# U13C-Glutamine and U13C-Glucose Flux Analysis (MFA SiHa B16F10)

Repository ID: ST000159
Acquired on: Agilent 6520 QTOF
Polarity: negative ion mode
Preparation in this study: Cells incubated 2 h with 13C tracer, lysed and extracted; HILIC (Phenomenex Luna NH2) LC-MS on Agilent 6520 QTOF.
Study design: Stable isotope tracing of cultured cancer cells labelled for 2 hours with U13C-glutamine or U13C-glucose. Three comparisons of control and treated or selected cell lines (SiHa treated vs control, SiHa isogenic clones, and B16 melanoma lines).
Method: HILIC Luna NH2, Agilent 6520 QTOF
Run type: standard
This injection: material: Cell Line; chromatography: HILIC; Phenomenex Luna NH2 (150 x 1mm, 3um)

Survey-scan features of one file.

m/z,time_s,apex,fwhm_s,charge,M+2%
391.246,1633,1.2e3,22,-,-
427.001,1633,1.2e3,19,-,-
791.415,1633,1.1e3,32,-,-
593.353,1633,1.0e3,26,-,-
610.352,1633,9.8e2,7,-,-
637.355,1633,9.2e2,13,-,-
651.367,1633,8.6e2,6,-,-
218.074,1633,8.6e2,7,-,-
624.359,1633,8.1e2,7,-,-
277.126,1633,7.7e2,6,-,-
543.322,1633,7.7e2,19,-,-
306.075,1633,7.6e2,28,-,-
630.333,1633,7.4e2,11,-,-
567.317,1633,7.3e2,11,-,-
445.292,1634,1.6e3,21,-,-
591.336,1634,1.4e3,59,-,-
423.275,1634,1.4e3,28,-,-
327.029,1634,1.1e3,16,-,-
408.990,1634,9.9e2,19,-,-
393.152,1634,9.3e2,25,-,-
60.019,1634,8.5e2,12,-,-
368.980,1634,8.4e2,11,-,-
502.332,1634,8.3e2,10,-,-
349.191,1634,7.8e2,6,-,-
485.286,1634,7.7e2,38,-,-
419.248,1634,7.6e2,8,-,-
719.383,1634,7.5e2,30,-,-
394.975,1634,7.3e2,12,-,-
361.191,1635,1.6e3,30,-,-
701.383,1635,1.5e3,33,-,-
330.989,1635,1.5e3,11,-,-
423.271,1635,1.5e3,21,-,-
644.365,1635,1.2e3,23,-,-
417.264,1635,1.2e3,23,-,-
626.345,1635,1.1e3,15,-,-
685.366,1635,9.6e2,28,-,-
751.368,1635,8.8e2,13,-,-
695.365,1635,8.7e2,11,-,-
618.346,1635,8.7e2,11,-,-
59.085,1635,8.6e2,15,-,-
